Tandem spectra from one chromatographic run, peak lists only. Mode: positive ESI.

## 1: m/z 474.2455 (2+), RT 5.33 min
55.0551 ... 47
70.0659 ... 278
72.0816 ... 79
81.0339 ... 12
82.0437 ... 12
82.0657 ... 27
84.0815 ... 73
85.8141 ... 12
86.0972 ... 15
107.8817 ... 12
110.0605 ... 13
112.0400 ... 29
116.0713 ... 30
150.0913 ... 27
180.1021 ... 34
197.1284 ... 35
198.1130 ... 17
213.1238 ... 144
216.1232 ... 141
234.1332 ... 38
239.1028 ... 13
247.1439 ... 101
263.1388 ... 29
275.1392 ... 55
277.1547 ... 90
295.1652 ... 181
300.3676 ... 28
305.1512 ... 29
313.1763 ... 12
323.1610 ... 63
339.1557 ... 28
390.2025 ... 172
420.2123 ... 73
438.2237 ... 282
456.2351 ... 190
474.2450 ... 999

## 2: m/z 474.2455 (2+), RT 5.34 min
55.0551 ... 40
56.0502 ... 10
69.0342 ... 13
70.0660 ... 256
72.0816 ... 57
78.3173 ... 11
81.0342 ... 10
82.0659 ... 11
84.0814 ... 63
98.0603 ... 15
112.0395 ... 13
116.0707 ... 27
150.0918 ... 28
180.1016 ... 15
197.1290 ... 23
198.1130 ... 41
213.1233 ... 143
216.1233 ... 129
234.1348 ... 13
247.1441 ... 122
263.1386 ... 30
275.1387 ... 67
277.1550 ... 86
295.1658 ... 209
305.1504 ... 15
312.1911 ... 15
313.1753 ... 11
323.1604 ... 73
339.1554 ... 27
341.1705 ... 10
390.1503 ... 11
390.2023 ... 196
420.2121 ... 81
438.2238 ... 299
456.2334 ... 179
474.2450 ... 999

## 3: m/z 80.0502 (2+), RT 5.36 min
53.0395 ... 18
80.0502 ... 999

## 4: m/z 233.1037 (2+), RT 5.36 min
56.0504 ... 36
68.0503 ... 10
69.0704 ... 9
70.0660 ... 104
74.0608 ... 216
77.9472 ... 10
78.3845 ... 9
81.0455 ... 72
82.0296 ... 8
82.0534 ... 43
85.6663 ... 11
85.6720 ... 11
85.8039 ... 10
86.0971 ... 347
107.8863 ... 9
108.0560 ... 55
125.0714 ... 29
132.1021 ... 84
136.0506 ... 112
150.1030 ... 11
160.0872 ... 26
177.1148 ... 18
187.1441 ... 91
205.1084 ... 397
215.1397 ... 32
233.1035 ... 999
254.8905 ... 8

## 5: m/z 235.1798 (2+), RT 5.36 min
56.0504 ... 24
70.0659 ... 441
81.0453 ... 116
82.0533 ... 347
83.0612 ... 230
86.0974 ... 47
93.0453 ... 158
95.0607 ... 39
110.0717 ... 999
121.0402 ... 26
138.0666 ... 27
154.0739 ... 29
162.1026 ... 99
166.0610 ... 84
207.1241 ... 96
217.1082 ... 31

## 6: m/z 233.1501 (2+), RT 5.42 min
56.0504 ... 98
57.0344 ... 35
68.0502 ... 36
70.0660 ... 222
74.0608 ... 761
74.9885 ... 28
77.9419 ... 31
78.3592 ... 44
81.0454 ... 208
81.8002 ... 29
81.8266 ... 31
81.8811 ... 27
81.9308 ... 28
82.0531 ... 113
84.0452 ... 29
85.5600 ... 34
85.5876 ... 32
85.6466 ... 35
86.0971 ... 798
86.3635 ... 31
89.6780 ... 31
93.0458 ... 39
108.0563 ... 96
110.0713 ... 29
114.0554 ... 35
125.0711 ... 104
132.1018 ... 231
136.0507 ... 263
150.1026 ... 33
160.0874 ... 43
177.1139 ... 32
181.1910 ... 27
187.1436 ... 219
205.1086 ... 999
215.1395 ... 109
233.1462 ... 343

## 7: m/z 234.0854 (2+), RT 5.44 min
58.9351 ... 23
70.6934 ... 21
74.0610 ... 33
75.2410 ... 19
78.4872 ... 26
78.5114 ... 24
78.5163 ... 31
78.5211 ... 22
78.5639 ... 21
78.6521 ... 20
78.6685 ... 20
82.0417 ... 25
82.0920 ... 20
85.8104 ... 24
85.8210 ... 26
86.0972 ... 106
87.0999 ... 21
90.0556 ... 107
94.3785 ... 22
101.9464 ... 19
109.2656 ... 21
128.1076 ... 39
131.8474 ... 21
132.1019 ... 121
132.9146 ... 21
137.0543 ... 24
162.1030 ... 36
174.1127 ... 74
181.6929 ... 25
188.1283 ... 362
188.2459 ... 19
198.1122 ... 75
206.1120 ... 137
216.1236 ... 36
217.1081 ... 30
234.0849 ... 999

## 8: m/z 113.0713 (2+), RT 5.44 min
68.0503 ... 115
70.0295 ... 23
95.0610 ... 999
113.0713 ... 654

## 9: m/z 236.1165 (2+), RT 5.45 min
70.0659 ... 612
71.0692 ... 271
81.0452 ... 156
82.0533 ... 446
83.0565 ... 188
83.0611 ... 249
84.0642 ... 128
86.0971 ... 81
93.0453 ... 146
94.0483 ... 147
110.0716 ... 999
111.0753 ... 762
163.1063 ... 126
166.0611 ... 66
167.0650 ... 119
208.1275 ... 197

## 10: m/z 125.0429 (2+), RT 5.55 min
54.1246 ... 5
70.0660 ... 122
79.0377 ... 24
79.1238 ... 6
80.0501 ... 24
81.0535 ... 103
82.6143 ... 5
83.0611 ... 8
86.4202 ... 5
96.0450 ... 16
97.0482 ... 65
125.0431 ... 999

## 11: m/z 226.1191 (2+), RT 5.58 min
56.0504 ... 26
70.0659 ... 767
83.0610 ... 28
84.0451 ... 354
93.0452 ... 25
95.0610 ... 28
110.0716 ... 397
115.0870 ... 659
125.0710 ... 87
156.0770 ... 322
180.1131 ... 192
181.0971 ... 276
208.1081 ... 119
209.0922 ... 999
226.1189 ... 646

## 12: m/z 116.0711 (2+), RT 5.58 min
70.0659 ... 999
98.0613 ... 28
116.0710 ... 348

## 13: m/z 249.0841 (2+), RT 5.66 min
63.8191 ... 18
70.6939 ... 18
72.0457 ... 20
75.1440 ... 23
75.1989 ... 17
75.7618 ... 17
77.9395 ... 21
78.4308 ... 20
78.4461 ... 28
78.4708 ... 19
78.4774 ... 19
81.9092 ... 21
81.9710 ... 33
81.9765 ... 18
81.9858 ... 22
82.2358 ... 16
85.7385 ... 31
85.7677 ... 18
85.7970 ... 16
86.3590 ... 19
89.7723 ... 30
89.8028 ... 20
89.8101 ... 19
94.0980 ... 25
94.1306 ... 17
96.2202 ... 19
98.7431 ... 22
98.7779 ... 21
103.7798 ... 17
152.4849 ... 16
168.0902 ... 18
206.4684 ... 16
217.2941 ... 19
217.7672 ... 16
231.1429 ... 21
249.0844 ... 999

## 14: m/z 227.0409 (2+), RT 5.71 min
56.0503 ... 44
70.0659 ... 767
84.0451 ... 679
116.0709 ... 999
125.0713 ... 30
181.0972 ... 399
209.0922 ... 815

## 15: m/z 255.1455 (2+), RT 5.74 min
70.0659 ... 263
98.0608 ... 76
122.0969 ... 25
125.0711 ... 77
167.1175 ... 45
195.1129 ... 250
238.1187 ... 999
255.1429 ... 27

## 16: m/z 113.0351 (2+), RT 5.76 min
68.0503 ... 120
70.0295 ... 89
95.0610 ... 999
96.0085 ... 65
113.0350 ... 256

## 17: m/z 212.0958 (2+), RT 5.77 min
70.0659 ... 216
125.0712 ... 422
153.0659 ... 106
195.0765 ... 999
212.0956 ... 313

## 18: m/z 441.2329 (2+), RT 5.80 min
55.0551 ... 48
70.0660 ... 213
72.0816 ... 207
116.0710 ... 347
215.1392 ... 999
227.1025 ... 24
441.2377 ... 21

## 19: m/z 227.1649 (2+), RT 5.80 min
56.0504 ... 60
70.0660 ... 754
84.0451 ... 654
116.0710 ... 999
181.0972 ... 337
209.0923 ... 625

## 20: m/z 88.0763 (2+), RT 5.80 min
53.0396 ... 56
70.0659 ... 999
71.0500 ... 146
75.7955 ... 23
77.9400 ... 22
88.0763 ... 655

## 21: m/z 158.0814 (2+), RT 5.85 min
70.0659 ... 999
112.0761 ... 766
116.0709 ... 213
140.0708 ... 55
158.0813 ... 289

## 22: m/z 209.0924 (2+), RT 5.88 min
56.0503 ... 26
70.0659 ... 999
84.0451 ... 404
110.0714 ... 21
125.0712 ... 91
181.0972 ... 730
209.0916 ... 748

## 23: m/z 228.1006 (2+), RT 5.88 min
56.0504 ... 82
57.0538 ... 36
70.0660 ... 807
71.0693 ... 493
84.0451 ... 844
85.0484 ... 490
116.0710 ... 957
117.0745 ... 999
181.0971 ... 53
182.1008 ... 466
210.0956 ... 765

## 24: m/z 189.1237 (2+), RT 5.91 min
55.0550 ... 123
72.0815 ... 999
77.9397 ... 26
78.6481 ... 22
86.0918 ... 21
86.0969 ... 150
89.9713 ... 20
96.2226 ... 22
118.0866 ... 354
121.7835 ... 21
143.1183 ... 128
181.8365 ... 21
189.1238 ... 141

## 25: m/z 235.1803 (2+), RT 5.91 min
58.0661 ... 49
70.0660 ... 267
81.0454 ... 81
82.0533 ... 213
83.0611 ... 147
86.0971 ... 999
93.0455 ... 113
110.0717 ... 677
162.1031 ... 51
166.0611 ... 47
207.1229 ... 67
235.1794 ... 440

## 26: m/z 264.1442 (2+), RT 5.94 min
69.0707 ... 22
79.3244 ... 28
86.0972 ... 97
86.7307 ... 27
87.0322 ... 116
98.0970 ... 30
131.0578 ... 29
153.6669 ... 21
182.1180 ... 31
200.1286 ... 367
218.1389 ... 226
228.1232 ... 462
246.1335 ... 999
264.1437 ... 148

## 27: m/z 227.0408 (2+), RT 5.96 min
56.0504 ... 70
70.0660 ... 709
84.0451 ... 812
116.0710 ... 999
181.0974 ... 209
209.0923 ... 236

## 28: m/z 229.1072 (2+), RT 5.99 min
56.0506 ... 27
69.0706 ... 46
70.0659 ... 999
71.0692 ... 95
72.0725 ... 20
72.0817 ... 33
84.0451 ... 318
85.0483 ... 100
86.0492 ... 55
86.0970 ... 356
116.0709 ... 811
117.0744 ... 144
118.0753 ... 195
181.0972 ... 42
183.1033 ... 32
209.0929 ... 23
211.0966 ... 116
229.1087 ... 447

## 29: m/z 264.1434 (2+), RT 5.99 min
69.0708 ... 41
86.0973 ... 79
87.0322 ... 105
131.0583 ... 28
132.1022 ... 20
182.1176 ... 44
200.1282 ... 326
218.1384 ... 199
228.1231 ... 350
246.1336 ... 999
264.1450 ... 147
300.3226 ... 33

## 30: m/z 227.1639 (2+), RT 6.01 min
56.0503 ... 38
70.0659 ... 487
84.0451 ... 611
116.0709 ... 999
181.0973 ... 195
209.0923 ... 191

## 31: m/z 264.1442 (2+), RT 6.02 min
69.0709 ... 48
86.0970 ... 87
87.0321 ... 132
107.8793 ... 22
128.1075 ... 23
131.0588 ... 28
182.1179 ... 27
200.1283 ... 342
218.1388 ... 217
228.1231 ... 398
246.1336 ... 999
264.1450 ... 147

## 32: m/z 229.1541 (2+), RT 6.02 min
56.0504 ... 48
69.0706 ... 29
70.0659 ... 999
71.0693 ... 87
84.0450 ... 308
85.0483 ... 108
86.0491 ... 53
86.0971 ... 360
116.0709 ... 892
117.0744 ... 176
118.0754 ... 239
181.0978 ... 43
183.0918 ... 50
183.1150 ... 21
193.1222 ... 30
211.0958 ... 107
229.1543 ... 342

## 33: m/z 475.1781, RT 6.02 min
70.0659 ... 22
249.0846 ... 999
439.2260 ... 24
475.1800 ... 252

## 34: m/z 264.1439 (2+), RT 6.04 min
69.0708 ... 20
78.8400 ... 27
86.0968 ... 79
87.0320 ... 113
98.0969 ... 22
131.0577 ... 42
182.1173 ... 22
200.1282 ... 363
218.1386 ... 221
228.1231 ... 399
246.1337 ... 999
264.1436 ... 112

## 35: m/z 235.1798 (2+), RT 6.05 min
58.0662 ... 53
70.0659 ... 182
79.0545 ... 22
81.0457 ... 42
82.0532 ... 143
82.6027 ... 21
83.0610 ... 104
86.0971 ... 999
90.4658 ... 20
93.0451 ... 72
110.0717 ... 407
162.1026 ... 24
166.0617 ... 39
207.1245 ... 55
235.1797 ... 510

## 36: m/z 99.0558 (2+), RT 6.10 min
54.0347 ... 28
81.0455 ... 999
99.0559 ... 71

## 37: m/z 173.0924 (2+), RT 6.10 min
56.0504 ... 57
62.0609 ... 572
72.0452 ... 123
72.0818 ... 33
77.3021 ... 24
77.9447 ... 35
82.6120 ... 28
82.6724 ... 28
82.7792 ... 21
84.0451 ... 999
85.2949 ... 20
86.0973 ... 97
86.3633 ... 31
86.4762 ... 30
96.2284 ... 37
99.3674 ... 26
107.8793 ... 31
109.7672 ... 26
121.7907 ... 37
127.0871 ... 54
128.0710 ... 48
128.1077 ... 41
152.7472 ... 26
152.7864 ... 29
152.8001 ... 37
155.0816 ... 154
173.0921 ... 464
180.5309 ... 28
184.4793 ... 28

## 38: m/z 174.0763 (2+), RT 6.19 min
60.0453 ... 102
86.0606 ... 21
96.0450 ... 53
97.0288 ... 108
114.0553 ... 999
156.0657 ... 248
174.0765 ... 246

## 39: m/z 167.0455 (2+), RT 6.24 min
56.0501 ... 14
57.0343 ... 14
58.9369 ... 11
75.0449 ... 11
78.0345 ... 59
78.6168 ... 12
78.7237 ... 12
86.0477 ... 12
94.0294 ... 153
104.0137 ... 107
110.0353 ... 12
122.0239 ... 46
140.0342 ... 523
149.0711 ... 14
167.0449 ... 999

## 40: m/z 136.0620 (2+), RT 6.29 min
92.0248 ... 12
94.0404 ... 16
119.0355 ... 108
136.0619 ... 999

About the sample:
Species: Homo sapiens
MS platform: Thermo Q Exactive HF hybrid Orbitrap
Clinical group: peanut allergic
Material: feces
Time: infancy
Sample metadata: allergic infant: Allergic infant; chromatography: HILIC; SeQuant ZIC-pHILIC (150 x 2.1 mm,5um)
Project: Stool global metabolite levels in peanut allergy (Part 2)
